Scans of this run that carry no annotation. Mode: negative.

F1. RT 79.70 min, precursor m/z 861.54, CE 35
> 577.26 → 30
> 581.11 → 48
> 723.80 → 43
> 765.23 → 44
> 773.51 → 22
> 775.72 → 46
> 791.24 → 31
> 792.61 → 58
> 793.23 → 28
> 793.87 → 34
> 800.36 → 37
> 804.38 → 23
> 813.07 → 41
> 815.50 → 50
> 816.39 → 23
> 824.35 → 100
> 825.42 → 54
> 840.74 → 25
> 842.48 → 49
> 845.27 → 55
> 847.49 → 24
> 859.46 → 64

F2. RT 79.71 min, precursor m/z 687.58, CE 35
> 641.52 → 100

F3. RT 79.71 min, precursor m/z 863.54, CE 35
> 369.95 → 33
> 410.94 → 22
> 494.90 → 24
> 578.98 → 19
> 594.20 → 30
> 622.17 → 30
> 725.49 → 34
> 731.40 → 25
> 740.08 → 18
> 753.98 → 22
> 766.69 → 19
> 775.43 → 43
> 784.80 → 20
> 794.26 → 28
> 815.62 → 100
> 816.74 → 32
> 817.46 → 67
> 827.04 → 26
> 845.43 → 18
> 846.48 → 39
> 847.95 → 37
> 861.81 → 57

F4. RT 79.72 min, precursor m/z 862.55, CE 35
> 409.76 → 16
> 444.36 → 15
> 609.06 → 16
> 725.88 → 26
> 774.49 → 12
> 776.59 → 17
> 780.23 → 22
> 791.84 → 14
> 792.64 → 41
> 793.63 → 23
> 794.48 → 23
> 815.12 → 100
> 815.88 → 40
> 817.28 → 13
> 824.49 → 13
> 825.51 → 34
> 840.97 → 15
> 842.23 → 53
> 843.36 → 46
> 844.42 → 27
> 845.40 → 54
> 849.41 → 19

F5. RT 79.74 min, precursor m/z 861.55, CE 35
> 545.80 → 23
> 580.46 → 31
> 581.44 → 40
> 639.16 → 19
> 657.41 → 42
> 703.67 → 26
> 723.98 → 18
> 725.02 → 35
> 725.86 → 28
> 764.60 → 45
> 792.35 → 68
> 793.33 → 57
> 804.57 → 20
> 805.53 → 19
> 814.68 → 100
> 815.48 → 90
> 816.60 → 29
> 825.58 → 24
> 843.37 → 79
> 845.32 → 27
> 846.37 → 55
> 847.30 → 34

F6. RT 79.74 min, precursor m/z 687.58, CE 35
> 641.53 → 100

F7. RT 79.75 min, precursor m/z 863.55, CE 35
> 398.32 → 23
> 553.14 → 22
> 582.45 → 23
> 593.68 → 40
> 622.00 → 50
> 637.69 → 29
> 676.98 → 44
> 683.65 → 41
> 724.56 → 22
> 725.74 → 100
> 752.20 → 28
> 775.24 → 24
> 793.42 → 26
> 795.80 → 21
> 815.64 → 78
> 816.88 → 59
> 820.34 → 23
> 823.91 → 23
> 843.83 → 54
> 844.48 → 29
> 845.11 → 25
> 846.33 → 57

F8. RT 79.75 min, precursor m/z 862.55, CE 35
> 593.74 → 37
> 621.00 → 29
> 623.45 → 18
> 633.47 → 22
> 658.50 → 19
> 662.91 → 44
> 724.57 → 19
> 726.33 → 61
> 792.33 → 25
> 793.09 → 26
> 793.97 → 22
> 801.62 → 27
> 806.33 → 30
> 814.41 → 36
> 816.00 → 54
> 816.88 → 29
> 818.07 → 43
> 824.26 → 100
> 831.56 → 23
> 842.51 → 27
> 849.63 → 22
> 860.48 → 49

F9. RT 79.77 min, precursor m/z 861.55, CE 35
> 583.07 → 51
> 607.20 → 60
> 705.53 → 43
> 746.68 → 52
> 770.79 → 43
> 771.53 → 34
> 776.37 → 33
> 791.47 → 49
> 793.33 → 60
> 794.38 → 42
> 797.29 → 33
> 800.33 → 58
> 806.04 → 45
> 814.23 → 100
> 815.22 → 88
> 815.87 → 73
> 816.89 → 65
> 841.41 → 87
> 842.53 → 67
> 843.42 → 61
> 846.47 → 66
> 859.60 → 45

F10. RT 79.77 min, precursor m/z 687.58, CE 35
> 641.52 → 100

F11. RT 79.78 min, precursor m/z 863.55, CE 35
> 482.32 → 14
> 622.07 → 14
> 644.08 → 17
> 716.24 → 14
> 725.63 → 24
> 726.73 → 36
> 748.31 → 20
> 774.37 → 13
> 777.46 → 11
> 790.37 → 11
> 793.88 → 22
> 815.69 → 100
> 816.69 → 59
> 817.37 → 20
> 825.54 → 14
> 844.18 → 26
> 845.39 → 45
> 846.37 → 18
> 847.62 → 12
> 848.36 → 13
> 850.34 → 25
> 861.51 → 12

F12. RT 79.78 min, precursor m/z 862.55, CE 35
> 513.32 → 10
> 548.25 → 13
> 581.23 → 28
> 614.56 → 10
> 623.02 → 13
> 624.89 → 12
> 656.13 → 15
> 681.58 → 12
> 715.68 → 24
> 724.16 → 19
> 764.07 → 20
> 775.41 → 10
> 792.62 → 10
> 793.95 → 14
> 799.22 → 10
> 810.57 → 14
> 814.00 → 14
> 815.45 → 100
> 816.80 → 14
> 824.35 → 14
> 842.66 → 19
> 860.38 → 25

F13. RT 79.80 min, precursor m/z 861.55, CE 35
> 621.63 → 12
> 706.85 → 9
> 709.63 → 10
> 724.47 → 15
> 757.67 → 10
> 791.71 → 11
> 792.43 → 23
> 793.40 → 23
> 794.91 → 12
> 800.06 → 18
> 802.17 → 13
> 813.59 → 29
> 814.50 → 11
> 815.44 → 100
> 816.49 → 12
> 824.44 → 23
> 841.45 → 15
> 842.69 → 22
> 844.83 → 32
> 846.91 → 21
> 859.63 → 9
> 861.71 → 26

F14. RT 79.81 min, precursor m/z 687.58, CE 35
> 641.50 → 100

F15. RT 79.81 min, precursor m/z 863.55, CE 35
> 339.07 → 22
> 551.60 → 14
> 565.11 → 19
> 590.09 → 15
> 608.34 → 36
> 626.77 → 18
> 705.60 → 35
> 719.54 → 19
> 725.78 → 60
> 773.23 → 15
> 780.35 → 15
> 795.02 → 36
> 801.74 → 21
> 815.46 → 100
> 817.28 → 15
> 825.42 → 36
> 826.24 → 28
> 843.64 → 65
> 845.11 → 28
> 846.46 → 16
> 848.63 → 14
> 849.77 → 14

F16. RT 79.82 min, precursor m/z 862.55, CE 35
> 255.47 → 16
> 531.29 → 22
> 583.47 → 23
> 723.85 → 14
> 725.85 → 19
> 774.05 → 14
> 788.75 → 24
> 791.97 → 16
> 792.73 → 23
> 793.71 → 43
> 794.48 → 22
> 800.15 → 14
> 803.50 → 18
> 808.92 → 14
> 815.53 → 100
> 817.18 → 37
> 824.33 → 19
> 843.07 → 28
> 844.17 → 47
> 845.44 → 31
> 860.39 → 30
> 862.25 → 17

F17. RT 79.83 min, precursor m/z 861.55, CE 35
> 506.07 → 24
> 579.01 → 21
> 581.07 → 47
> 714.25 → 21
> 725.96 → 31
> 763.81 → 20
> 786.31 → 22
> 792.07 → 36
> 793.14 → 40
> 803.59 → 26
> 806.86 → 40
> 813.42 → 48
> 814.24 → 26
> 815.27 → 100
> 816.26 → 36
> 817.10 → 23
> 824.44 → 74
> 841.30 → 77
> 842.36 → 39
> 843.52 → 20
> 844.48 → 27
> 845.09 → 30

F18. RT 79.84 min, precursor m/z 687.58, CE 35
> 641.52 → 100

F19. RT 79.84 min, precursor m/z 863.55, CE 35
> 300.02 → 54
> 476.17 → 18
> 505.12 → 18
> 552.49 → 19
> 703.54 → 25
> 725.44 → 24
> 727.38 → 58
> 728.11 → 36
> 789.11 → 27
> 793.93 → 54
> 815.71 → 100
> 816.51 → 82
> 817.61 → 52
> 818.89 → 19
> 825.75 → 22
> 830.44 → 22
> 832.40 → 21
> 846.43 → 41
> 847.29 → 36
> 848.07 → 24
> 848.71 → 22
> 863.47 → 23

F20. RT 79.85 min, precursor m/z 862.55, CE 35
> 291.35 → 17
> 297.97 → 16
> 509.20 → 43
> 526.59 → 47
> 528.23 → 21
> 587.35 → 19
> 621.23 → 19
> 649.39 → 20
> 659.00 → 18
> 707.72 → 18
> 770.70 → 30
> 776.55 → 43
> 792.49 → 20
> 793.11 → 16
> 794.29 → 32
> 814.14 → 59
> 815.82 → 100
> 817.41 → 15
> 824.72 → 30
> 840.70 → 30
> 843.50 → 34
> 844.31 → 19

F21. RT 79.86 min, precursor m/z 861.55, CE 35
> 535.65 → 16
> 606.33 → 19
> 701.64 → 21
> 724.15 → 23
> 725.33 → 13
> 764.59 → 23
> 770.04 → 16
> 776.80 → 31
> 791.98 → 32
> 793.29 → 33
> 813.23 → 55
> 814.43 → 100
> 815.53 → 36
> 824.18 → 18
> 825.41 → 25
> 841.06 → 53
> 842.61 → 33
> 843.39 → 28
> 845.11 → 37
> 845.93 → 14
> 847.59 → 15
> 859.50 → 30

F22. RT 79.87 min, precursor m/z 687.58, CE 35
> 641.52 → 100

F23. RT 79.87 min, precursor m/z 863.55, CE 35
> 355.18 → 13
> 379.82 → 22
> 401.10 → 22
> 406.98 → 21
> 531.28 → 32
> 593.34 → 31
> 599.05 → 12
> 621.23 → 28
> 622.19 → 13
> 700.57 → 17
> 795.17 → 14
> 795.86 → 14
> 805.81 → 24
> 815.95 → 100
> 817.39 → 34
> 818.16 → 24
> 825.17 → 26
> 843.19 → 49
> 844.24 → 70
> 845.44 → 32
> 846.91 → 41
> 848.75 → 12

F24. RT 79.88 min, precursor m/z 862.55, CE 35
> 382.79 → 13
> 583.07 → 13
> 622.87 → 28
> 658.12 → 15
> 716.58 → 24
> 725.64 → 29
> 726.62 → 18
> 776.46 → 31
> 792.29 → 48
> 794.26 → 20
> 797.33 → 26
> 814.51 → 28
> 815.73 → 100
> 816.72 → 31
> 817.85 → 21
> 824.18 → 14
> 840.81 → 15
> 843.34 → 33
> 844.17 → 76
> 845.40 → 18
> 846.26 → 40
> 847.41 → 14

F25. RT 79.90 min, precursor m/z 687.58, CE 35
> 641.52 → 100

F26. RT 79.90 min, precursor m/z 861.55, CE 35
> 471.32 → 46
> 565.31 → 29
> 607.15 → 54
> 641.12 → 31
> 706.65 → 47
> 709.03 → 27
> 724.62 → 54
> 743.03 → 32
> 765.08 → 69
> 792.34 → 81
> 793.37 → 42
> 805.69 → 33
> 813.35 → 97
> 814.26 → 72
> 815.33 → 100
> 816.20 → 36
> 823.97 → 33
> 832.12 → 34
> 841.37 → 62
> 842.54 → 37
> 847.35 → 57
> 859.29 → 74

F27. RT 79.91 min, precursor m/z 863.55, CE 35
> 372.94 → 20
> 562.38 → 34
> 585.28 → 21
> 593.25 → 23
> 594.18 → 21
> 607.27 → 32
> 703.23 → 29
> 725.51 → 42
> 726.72 → 49
> 727.61 → 30
> 793.19 → 31
> 794.42 → 47
> 815.21 → 62
> 816.06 → 100
> 817.11 → 45
> 824.31 → 20
> 843.50 → 76
> 845.36 → 31
> 846.31 → 40
> 847.28 → 20
> 848.64 → 28
> 861.55 → 33

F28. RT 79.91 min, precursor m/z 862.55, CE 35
> 464.96 → 17
> 596.89 → 24
> 625.30 → 23
> 725.55 → 18
> 726.73 → 30
> 741.87 → 15
> 782.89 → 20
> 794.34 → 54
> 797.63 → 29
> 800.32 → 31
> 802.94 → 28
> 812.41 → 19
> 814.12 → 25
> 815.31 → 100
> 816.41 → 43
> 818.31 → 15
> 824.56 → 38
> 825.21 → 15
> 843.41 → 42
> 844.36 → 77
> 846.38 → 61
> 862.36 → 50

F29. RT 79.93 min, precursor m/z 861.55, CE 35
> 399.10 → 23
> 581.44 → 67
> 725.66 → 32
> 764.72 → 23
> 769.43 → 24
> 774.08 → 27
> 791.25 → 75
> 792.30 → 50
> 793.59 → 39
> 796.57 → 26
> 813.64 → 57
> 814.34 → 100
> 815.32 → 65
> 816.80 → 23
> 818.16 → 26
> 824.39 → 33
> 839.33 → 23
> 841.24 → 81
> 842.34 → 29
> 845.45 → 93
> 846.21 → 34
> 859.39 → 68

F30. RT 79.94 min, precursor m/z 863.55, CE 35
> 550.51 → 19
> 583.55 → 15
> 591.02 → 23
> 596.82 → 24
> 611.23 → 24
> 621.64 → 22
> 688.60 → 18
> 720.36 → 16
> 725.26 → 34
> 726.45 → 82
> 778.81 → 22
> 783.11 → 18
> 793.70 → 20
> 802.46 → 31
> 815.39 → 76
> 816.21 → 57
> 817.81 → 18
> 825.52 → 18
> 843.29 → 33
> 844.25 → 100
> 847.36 → 56
> 861.78 → 49

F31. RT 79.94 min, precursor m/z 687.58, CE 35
> 641.53 → 100

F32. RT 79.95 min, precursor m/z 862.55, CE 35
> 342.14 → 21
> 342.94 → 23
> 401.16 → 46
> 523.34 → 19
> 539.14 → 20
> 545.19 → 25
> 563.18 → 31
> 642.98 → 28
> 725.67 → 72
> 768.60 → 28
> 792.56 → 19
> 793.40 → 43
> 794.47 → 53
> 815.57 → 67
> 816.90 → 37
> 824.48 → 40
> 826.26 → 19
> 843.06 → 100
> 843.76 → 34
> 845.23 → 47
> 846.28 → 32
> 860.71 → 75

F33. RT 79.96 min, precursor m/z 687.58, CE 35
> 641.55 → 100

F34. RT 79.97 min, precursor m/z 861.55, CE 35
> 342.43 → 55
> 379.22 → 19
> 607.16 → 23
> 620.05 → 22
> 641.66 → 35
> 724.40 → 55
> 725.83 → 18
> 733.78 → 21
> 768.30 → 18
> 792.11 → 25
> 793.87 → 25
> 799.79 → 20
> 800.60 → 20
> 813.32 → 43
> 814.34 → 65
> 815.57 → 100
> 816.53 → 63
> 824.52 → 53
> 840.95 → 21
> 842.11 → 27
> 843.49 → 39
> 861.26 → 53

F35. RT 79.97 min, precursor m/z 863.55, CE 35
> 716.51 → 15
> 725.49 → 18
> 726.69 → 30
> 775.52 → 21
> 793.74 → 55
> 794.72 → 33
> 795.49 → 48
> 801.74 → 16
> 815.28 → 100
> 816.00 → 60
> 816.87 → 54
> 817.98 → 14
> 825.49 → 20
> 826.78 → 16
> 828.59 → 15
> 829.31 → 21
> 843.61 → 64
> 844.61 → 25
> 845.45 → 40
> 846.73 → 49
> 847.46 → 14
> 861.48 → 31

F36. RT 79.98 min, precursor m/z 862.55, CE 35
> 356.28 → 16
> 391.00 → 20
> 415.07 → 15
> 550.84 → 27
> 593.42 → 17
> 610.20 → 15
> 619.71 → 28
> 719.85 → 18
> 724.73 → 34
> 725.87 → 16
> 743.29 → 32
> 793.53 → 44
> 794.69 → 19
> 801.94 → 16
> 811.37 → 19
> 815.39 → 100
> 842.70 → 71
> 843.37 → 49
> 845.39 → 53
> 846.41 → 55
> 847.69 → 56
> 849.66 → 17

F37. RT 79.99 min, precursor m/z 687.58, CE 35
> 641.58 → 100

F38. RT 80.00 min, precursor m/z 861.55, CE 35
> 581.37 → 24
> 582.76 → 29
> 725.60 → 17
> 763.47 → 22
> 764.41 → 24
> 770.56 → 19
> 777.32 → 20
> 791.35 → 30
> 792.89 → 89
> 793.79 → 28
> 813.41 → 39
> 814.25 → 71
> 815.44 → 100
> 816.21 → 35
> 824.30 → 31
> 825.60 → 27
> 841.15 → 81
> 842.61 → 44
> 843.51 → 38
> 845.07 → 52
> 845.90 → 29
> 847.58 → 44

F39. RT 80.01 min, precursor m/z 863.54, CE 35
> 453.25 → 20
> 581.43 → 15
> 590.98 → 27
> 606.60 → 24
> 621.83 → 24
> 625.43 → 18
> 678.85 → 15
> 707.49 → 15
> 725.66 → 28
> 726.55 → 29
> 734.21 → 15
> 772.03 → 29
> 793.36 → 73
> 794.58 → 67
> 795.98 → 30
> 797.20 → 23
> 810.40 → 21
> 815.73 → 100
> 816.85 → 54
> 843.59 → 24
> 845.84 → 53
> 847.31 → 35

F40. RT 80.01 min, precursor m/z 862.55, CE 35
> 505.85 → 20
> 532.01 → 21
> 553.02 → 10
> 563.15 → 16
> 592.19 → 13
> 594.48 → 13
> 607.12 → 14
> 667.20 → 17
> 724.47 → 44
> 726.41 → 10
> 774.43 → 15
> 793.56 → 30
> 815.56 → 100
> 816.79 → 18
> 817.79 → 22
> 831.63 → 13
> 843.60 → 10
> 844.37 → 12
> 845.45 → 33
> 846.60 → 71
> 847.58 → 29
> 862.36 → 16

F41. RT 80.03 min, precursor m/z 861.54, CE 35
> 540.79 → 22
> 552.11 → 19
> 638.75 → 18
> 712.86 → 24
> 713.72 → 57
> 714.80 → 100
> 715.57 → 29
> 716.76 → 65
> 750.12 → 16
> 768.39 → 32
> 769.34 → 21
> 771.90 → 18
> 801.32 → 21
> 803.11 → 30
> 813.87 → 46
> 814.81 → 55
> 815.68 → 55
> 816.79 → 65
> 817.82 → 26
> 841.28 → 36
> 843.22 → 20
> 844.25 → 18

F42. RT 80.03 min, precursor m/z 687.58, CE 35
> 540.73 → 9
> 641.56 → 100
> 642.57 → 24
> 687.49 → 7

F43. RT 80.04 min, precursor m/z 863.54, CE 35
> 649.01 → 22
> 715.62 → 18
> 716.83 → 36
> 750.93 → 18
> 775.04 → 18
> 809.83 → 17
> 815.06 → 86
> 816.09 → 35
> 816.92 → 100
> 817.61 → 32
> 818.51 → 37
> 819.64 → 41
> 820.74 → 37
> 832.40 → 19
> 834.16 → 21
> 838.30 → 29
> 839.51 → 46
> 840.42 → 25
> 841.22 → 36
> 842.83 → 19
> 844.38 → 42
> 845.67 → 34

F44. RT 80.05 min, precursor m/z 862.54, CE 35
> 714.50 → 22
> 716.79 → 23
> 768.30 → 50
> 769.23 → 28
> 770.13 → 23
> 771.60 → 32
> 772.46 → 23
> 773.60 → 34
> 807.85 → 23
> 814.53 → 71
> 815.70 → 100
> 816.72 → 61
> 817.74 → 40
> 818.83 → 38
> 830.61 → 23
> 837.31 → 89
> 838.31 → 65
> 839.17 → 36
> 840.23 → 42
> 841.25 → 26
> 842.36 → 58
> 843.41 → 63

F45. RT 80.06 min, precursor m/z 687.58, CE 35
> 639.85 → 5
> 641.49 → 100
> 642.58 → 14
> 663.29 → 4
> 687.55 → 7

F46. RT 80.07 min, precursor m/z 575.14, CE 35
> 500.98 → 9
> 502.05 → 5
> 519.09 → 5
> 527.70 → 5
> 529.01 → 24
> 530.25 → 18
> 531.02 → 100
> 532.02 → 34
> 555.88 → 5

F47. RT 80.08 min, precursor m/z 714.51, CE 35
> 255.21 → 26
> 279.27 → 76
> 566.65 → 27
> 580.74 → 29
> 581.87 → 34
> 582.83 → 100
> 611.66 → 36
> 654.76 → 20
> 666.84 → 65
> 667.71 → 48
> 668.75 → 54
> 669.67 → 46
> 670.51 → 30
> 683.09 → 23
> 683.89 → 24
> 684.69 → 25
> 689.19 → 23
> 690.15 → 30
> 694.53 → 39
> 695.54 → 47
> 696.48 → 50
> 697.79 → 28

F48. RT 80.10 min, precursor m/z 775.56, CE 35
> 443.20 → 4
> 728.86 → 8
> 729.47 → 100
> 730.50 → 53

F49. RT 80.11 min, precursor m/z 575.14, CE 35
> 501.00 → 14
> 518.86 → 7
> 528.99 → 19
> 530.30 → 20
> 531.03 → 100
> 531.99 → 35

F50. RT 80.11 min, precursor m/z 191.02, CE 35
> 110.97 → 8
> 146.75 → 100
> 147.79 → 4

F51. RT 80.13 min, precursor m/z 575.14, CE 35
> 500.93 → 13
> 519.01 → 6
> 529.06 → 17
> 530.26 → 15
> 531.02 → 100
> 532.00 → 35

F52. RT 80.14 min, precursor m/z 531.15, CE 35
> 455.01 → 5
> 457.06 → 29
> 458.05 → 9
> 472.75 → 7
> 475.01 → 19
> 476.13 → 5
> 484.91 → 4
> 486.11 → 7
> 486.95 → 16
> 487.89 → 6
> 499.08 → 15
> 500.32 → 15
> 501.01 → 100
> 502.00 → 27
> 516.91 → 7
> 517.90 → 5
> 518.97 → 54
> 519.96 → 11

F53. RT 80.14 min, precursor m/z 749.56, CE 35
> 500.87 → 4
> 701.54 → 6
> 703.52 → 100
> 704.70 → 79
> 705.95 → 13
> 706.96 → 14

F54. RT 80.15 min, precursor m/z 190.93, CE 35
> 110.88 → 5
> 146.11 → 8
> 146.79 → 100

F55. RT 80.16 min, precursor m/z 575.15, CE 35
> 500.99 → 11
> 519.03 → 6
> 529.04 → 18
> 530.25 → 19
> 531.03 → 100
> 532.00 → 37

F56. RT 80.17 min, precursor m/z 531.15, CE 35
> 457.11 → 21
> 458.25 → 6
> 472.79 → 15
> 474.94 → 16
> 486.86 → 11
> 487.87 → 5
> 499.00 → 11
> 500.90 → 100
> 502.00 → 21
> 517.11 → 6
> 518.27 → 6
> 519.03 → 38
> 519.96 → 8

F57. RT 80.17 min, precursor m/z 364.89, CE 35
> 320.72 → 100
> 321.86 → 15

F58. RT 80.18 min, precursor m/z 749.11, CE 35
> 500.99 → 5
> 674.98 → 6
> 701.55 → 7
> 702.89 → 25
> 703.60 → 99
> 704.76 → 100
> 705.88 → 23
> 729.55 → 4

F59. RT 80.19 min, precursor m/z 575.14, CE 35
> 501.06 → 9
> 502.04 → 4
> 518.96 → 6
> 528.98 → 18
> 530.11 → 16
> 530.98 → 100
> 531.94 → 36

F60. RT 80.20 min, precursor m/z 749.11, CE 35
> 501.14 → 5
> 674.86 → 6
> 701.33 → 5
> 703.46 → 100
> 704.75 → 86
> 705.90 → 18

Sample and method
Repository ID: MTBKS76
